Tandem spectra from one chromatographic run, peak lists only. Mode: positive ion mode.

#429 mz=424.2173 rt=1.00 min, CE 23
strong (>30%): 424.2171 228.9650
medium (5-30%): 374.1370 293.1038 125.0694 123.9114 96.0646

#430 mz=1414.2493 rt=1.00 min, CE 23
strong (>30%): 515.5609 271.1276 251.3910

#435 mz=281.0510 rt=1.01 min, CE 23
strong (>30%): 281.0511 255.3178 228.9704 165.9261 127.0707 80.0249 77.0965
medium (5-30%): 76.9422

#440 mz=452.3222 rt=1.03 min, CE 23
strong (>30%): 228.9609 202.0777
medium (5-30%): 265.8479 221.0848 205.2486 148.0527 130.0939 112.9440 88.9783 73.0900

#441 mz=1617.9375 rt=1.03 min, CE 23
strong (>30%): 202.0777
medium (5-30%): 688.6168 373.8076 231.8148 214.2017 203.0811

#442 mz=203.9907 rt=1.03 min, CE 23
strong (>30%): 203.9905 202.0782
medium (5-30%): 112.0333 96.0961 54.9861

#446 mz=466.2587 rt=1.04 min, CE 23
strong (>30%): 202.0778
medium (5-30%): 318.2259 228.9667 216.8696 199.8817 73.9174 62.8912

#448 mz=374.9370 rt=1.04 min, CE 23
strong (>30%): 202.0776
medium (5-30%): 208.7695 101.0219 98.0155 87.9817 68.0246

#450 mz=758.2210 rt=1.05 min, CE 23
strong (>30%): 503.1082 429.0888 415.0372 359.0292 355.0705 299.0619 281.0507 202.0780
medium (5-30%): 679.5193 382.3269 369.1235 341.0193 295.1034 239.0956 225.0438 221.0850 167.0555 149.0451

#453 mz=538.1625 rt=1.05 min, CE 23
strong (>30%): 202.0776
medium (5-30%): 530.9661 353.6961 249.7906 217.0788 203.0828 186.1230 183.9352 126.8286

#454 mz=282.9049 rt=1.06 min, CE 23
strong (>30%): 256.3766 223.8957 188.6093 137.4561 76.5137 64.5571 61.2773 61.1029 54.8247

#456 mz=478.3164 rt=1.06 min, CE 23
strong (>30%): 400.9713 368.2074 276.7428 259.9604 117.9145

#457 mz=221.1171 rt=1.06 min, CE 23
strong (>30%): 221.1171
medium (5-30%): 90.9767
weak (<5%): 184.0135 171.0408

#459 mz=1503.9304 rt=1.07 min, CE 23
strong (>30%): 1501.0735 777.1454 595.4604 524.6844 508.2121

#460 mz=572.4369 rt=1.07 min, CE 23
strong (>30%): 441.3327 371.0620 210.8652 151.0112 133.0863 68.9306

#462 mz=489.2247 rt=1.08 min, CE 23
strong (>30%): 489.2249
medium (5-30%): 352.8374 310.2946 177.1241
weak (<5%): 79.9189

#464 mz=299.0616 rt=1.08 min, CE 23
strong (>30%): 281.0496 228.9666 225.1272 213.8151

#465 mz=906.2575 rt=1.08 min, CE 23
strong (>30%): 825.8668 518.1840 429.0892 372.9449 362.2493 355.0692 239.0937 231.7432 228.9681 224.0242

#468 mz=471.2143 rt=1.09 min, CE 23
strong (>30%): 471.2137
medium (5-30%): 203.9586 81.0752 61.9064

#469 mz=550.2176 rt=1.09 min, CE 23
strong (>30%): 471.1047 289.2297 173.1269 150.1602 107.8692

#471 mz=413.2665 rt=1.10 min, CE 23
strong (>30%): 413.2671
medium (5-30%): 323.7646 228.9674 174.8340 164.1983 152.9016 150.8064 65.9566 50.9693

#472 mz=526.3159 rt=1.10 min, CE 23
strong (>30%): 358.9980 266.9348 193.1868 151.1705 139.9517

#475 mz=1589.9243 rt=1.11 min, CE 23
strong (>30%): 1375.3298 1273.0310 773.5799 710.0400 618.9069 434.3097 312.2880 310.1479 304.1608 303.9725 279.3416 254.9294 225.7591 180.2766 158.9480

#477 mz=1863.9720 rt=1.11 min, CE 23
strong (>30%): 1445.1796 709.3328 404.9158 398.7399 353.3248 250.5446 228.9655 199.1836 187.1028

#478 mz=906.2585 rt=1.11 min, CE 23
strong (>30%): 825.4903 398.6349 355.0710 168.4995 152.7473 124.4872

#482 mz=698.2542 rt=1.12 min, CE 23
strong (>30%): 444.3889 329.0030 228.9725 228.9576

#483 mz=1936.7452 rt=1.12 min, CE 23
strong (>30%): 488.5986 437.7910 318.4792 288.1758 228.9747 228.9598 202.0894 201.4810 183.0987 155.2399

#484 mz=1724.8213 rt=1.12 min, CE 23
strong (>30%): 1396.2213 1087.9784 712.2557 403.2069 353.9867 198.8877 195.0579 154.6227

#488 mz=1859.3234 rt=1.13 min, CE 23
strong (>30%): 1238.7563 1185.2156 977.6284 967.3663 780.8843 708.8563 624.3410 558.9899 487.1161 168.3290

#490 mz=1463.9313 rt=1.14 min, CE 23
strong (>30%): 1207.5580 954.5843 778.6110 492.7467 458.2927 451.7227 338.6733 303.7218 210.9939 153.9216

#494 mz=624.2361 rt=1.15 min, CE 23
strong (>30%): 561.4999 433.1737 323.5970 163.5459 106.5833 69.5033

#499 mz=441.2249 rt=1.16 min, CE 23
strong (>30%): 441.2243
weak (<5%): 161.0902 51.9896

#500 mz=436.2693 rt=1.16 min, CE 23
strong (>30%): 416.0071 371.3890 164.1832 112.1127 103.8493 54.9466

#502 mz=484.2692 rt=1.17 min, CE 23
strong (>30%): 441.9906 435.4148 202.0894 142.1171 108.1351 88.9782 74.9192

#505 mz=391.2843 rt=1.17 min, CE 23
strong (>30%): 381.0609 202.0895 166.8088 67.9606 50.0508

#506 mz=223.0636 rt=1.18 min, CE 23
strong (>30%): 223.0638
medium (5-30%): 72.9461 62.9820

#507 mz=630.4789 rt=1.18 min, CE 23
strong (>30%): 228.9652
medium (5-30%): 515.7520 78.8750 76.9176

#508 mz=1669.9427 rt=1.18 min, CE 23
strong (>30%): 1572.6328 938.9997 624.3687 312.0272 306.0930 297.7396 217.6210 202.0893 190.9085

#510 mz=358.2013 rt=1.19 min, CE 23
strong (>30%): 358.2043 309.8837 270.6217 209.2782 122.6622 119.7109 92.2467 75.5582 68.3466 54.6669

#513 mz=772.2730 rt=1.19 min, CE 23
strong (>30%): 294.0168 223.9861 222.3416 203.2683 156.2285 125.4087 123.5633 110.1983 107.4846 97.6147

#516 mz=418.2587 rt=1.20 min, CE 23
strong (>30%): 292.7389 214.4192 122.8702 122.3781 72.9356

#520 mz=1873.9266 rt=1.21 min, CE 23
strong (>30%): 485.5149 316.6350 292.3214 224.8733 216.1040 185.6878 151.1443

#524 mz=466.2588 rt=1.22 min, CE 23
strong (>30%): 228.9657
medium (5-30%): 280.0276 270.8317 270.8144 86.8899 82.9335 77.0416

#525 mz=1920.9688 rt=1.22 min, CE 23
strong (>30%): 1179.6637 950.4614 744.9391 625.3110 513.2107 228.9613
medium (5-30%): 979.7212 746.4919 454.4194 304.4149

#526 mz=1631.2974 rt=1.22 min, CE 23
strong (>30%): 1370.8358 1351.6840 826.8475 437.0077 335.4814 297.3536 257.8101 227.7622 193.5579 183.9834 164.9908

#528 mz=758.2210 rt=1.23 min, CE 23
strong (>30%): 503.1064 429.0881 415.0357 359.0280 355.0703 299.0618 281.0514
medium (5-30%): 758.2169 532.9418 341.0182 295.1028 239.0956 225.0430 221.0847 202.0895 167.0556 149.0449 80.9480

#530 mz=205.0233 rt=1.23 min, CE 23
strong (>30%): 205.0231
medium (5-30%): 201.1003 165.9091 159.0643 88.9780

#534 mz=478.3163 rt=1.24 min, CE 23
strong (>30%): 397.2620 385.8395 356.0737 347.4304 314.6956 75.0393

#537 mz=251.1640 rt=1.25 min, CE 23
strong (>30%): 251.1645 135.0808
medium (5-30%): 223.0465 120.0397 114.9301 85.9184 85.0035

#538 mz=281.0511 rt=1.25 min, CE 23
strong (>30%): 281.0511 276.3454 202.0895 93.0088
medium (5-30%): 54.9821

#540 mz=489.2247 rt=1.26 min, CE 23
strong (>30%): 489.2248
medium (5-30%): 470.9240 156.8035 148.8643
weak (<5%): 381.3244 123.9180

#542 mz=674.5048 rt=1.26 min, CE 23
strong (>30%): 649.3060 598.8345 304.8626 235.0615 121.1183 88.9782 85.9761 78.0004

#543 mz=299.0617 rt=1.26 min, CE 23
strong (>30%): 279.8907 249.2605 225.1280 112.1168 79.0391

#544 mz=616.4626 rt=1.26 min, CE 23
strong (>30%): 378.2326 265.6589 228.7345 121.5453 97.7359 66.7418

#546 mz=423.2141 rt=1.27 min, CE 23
strong (>30%): 423.2137
medium (5-30%): 207.7572 202.0895 184.1842 70.8944
weak (<5%): 110.0919 84.0947 68.8853

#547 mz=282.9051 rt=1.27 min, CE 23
strong (>30%): 256.9297 181.8471 149.0573 149.0497 133.0587 112.9515 101.9862 95.0954

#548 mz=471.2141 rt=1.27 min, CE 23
strong (>30%): 471.2132 202.0894
medium (5-30%): 343.6551 342.1102 330.2748 204.8689 157.1644 91.8886

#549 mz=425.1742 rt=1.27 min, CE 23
strong (>30%): 425.1738 228.9704
medium (5-30%): 218.8499 163.1899 124.8298

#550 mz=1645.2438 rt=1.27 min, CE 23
strong (>30%): 202.0775
medium (5-30%): 593.2535 357.6379 309.7431 284.3305 239.8769 173.7019 159.1912

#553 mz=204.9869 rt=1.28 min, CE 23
strong (>30%): 204.9872 202.0774
medium (5-30%): 193.0079 88.9783 79.0523 55.9058

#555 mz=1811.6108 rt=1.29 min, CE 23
strong (>30%): 1418.2427 1206.2324 854.4337 282.1071 202.0780
medium (5-30%): 797.1518 620.9315 438.1999 304.3335 276.8239 207.7316 203.0817 176.9517

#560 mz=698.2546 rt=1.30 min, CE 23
strong (>30%): 228.9639 202.0779
medium (5-30%): 624.3630 311.9642 296.0626 295.1026 293.8353 199.1233

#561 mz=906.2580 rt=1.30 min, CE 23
strong (>30%): 429.0887 355.0699 202.0777
medium (5-30%): 835.7365 808.7770 619.5453 596.3743 469.0417 373.8105 355.2331 311.7712 311.0030 250.1730 217.1359 206.8041 183.9003 118.0197

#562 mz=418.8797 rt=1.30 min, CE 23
strong (>30%): 202.0777
medium (5-30%): 394.3452 306.1347 301.8630 107.0232 53.0106

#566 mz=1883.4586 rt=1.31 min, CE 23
strong (>30%): 1172.2334 202.0781
medium (5-30%): 1626.9124 997.0519 276.8285 274.1119 267.0082 172.0858 171.8601

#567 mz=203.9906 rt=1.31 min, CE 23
strong (>30%): 203.9907 202.0777
medium (5-30%): 150.8386 108.9875 107.0206 94.0952 93.9114 45.9881

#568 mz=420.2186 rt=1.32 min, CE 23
strong (>30%): 202.0779
medium (5-30%): 384.1971 374.5155 292.6071 283.5849 150.0557 139.7300 117.7383 115.5214 112.5177 107.5797 63.7332 59.7444 50.5239

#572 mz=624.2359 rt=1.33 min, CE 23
strong (>30%): 520.3174 448.2715 299.5483 228.9632 123.6781 89.4258 80.6034

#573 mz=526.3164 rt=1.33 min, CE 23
strong (>30%): 428.7675 294.3062 238.9606 144.9753

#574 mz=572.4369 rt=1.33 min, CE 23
strong (>30%): 525.5876 169.8846 117.0164 99.8526

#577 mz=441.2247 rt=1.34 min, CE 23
strong (>30%): 441.2245
weak (<5%): 417.2524 367.9442 357.2681 174.1607 104.0393

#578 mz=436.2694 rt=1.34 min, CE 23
strong (>30%): 311.1856 303.3263 253.2715 174.8205 170.9977 154.1880

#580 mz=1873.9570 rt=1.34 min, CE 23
strong (>30%): 1373.6921 1289.2756 1008.9862 823.9300 766.2988 203.6562 157.6411

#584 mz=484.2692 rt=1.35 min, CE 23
strong (>30%): 455.8304 430.2109 341.1941 318.3061 292.8139 291.6955 284.8295 279.9969 211.0992 177.8588 124.9832 118.9687 84.9504 58.9394

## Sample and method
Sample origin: Homo sapiens
MS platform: Thermo Orbitrap Exploris 240
Run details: material: cultured fibroblast cells; time: 24 hours post infection; strain: HFF-hTERT fibroblasts; treatment: mock infection; sample source: Primary human fibroblast cells (HFF)
Project: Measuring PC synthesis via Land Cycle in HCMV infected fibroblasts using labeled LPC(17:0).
